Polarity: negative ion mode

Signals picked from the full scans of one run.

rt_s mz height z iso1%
317 1098.385 2.5e1 - -
318 1195.478 4.5e1 - -
318 677.236 4.4e1 - -
318 511.197 4.2e1 - -
318 391.200 3.9e1 - -
318 526.173 3.3e1 - -
318 1223.467 2.8e1 - -
319 685.245 5.1e1 - -
319 834.265 4.4e1 - -
319 684.073 4.0e1 - -
319 615.247 3.9e1 - -
320 1380.557 2.3e1 - -
321 773.153 4.5e1 - -
321 812.331 3.2e1 - -
321 717.176 3.2e1 - -
321 720.192 2.8e1 - -
322 1117.412 5.8e1 - -
322 159.893 5.6e1 - -
322 683.076 3.9e1 - -
323 748.286 3.3e1 - -
326 921.310 5.7e1 - -
326 749.290 4.7e1 - -
326 683.384 3.6e1 - -
327 1091.460 3.3e1 - -
327 778.149 3.2e1 - -
327 876.279 2.5e1 - -
327 144.900 1.9e1 - -
328 538.184 2.5e1 - -
329 839.314 5.1e1 - -
329 473.135 3.9e1 - -
330 651.256 4.5e1 - -
330 705.193 4.4e1 - -
330 762.304 4.3e1 - -
330 861.215 3.3e1 - -
330 779.144 3.3e1 - -
330 679.245 3.2e1 - -
330 734.178 3.2e1 - -
330 810.314 3.0e1 - -
331 617.268 6.1e1 - -
331 659.283 5.0e1 - -
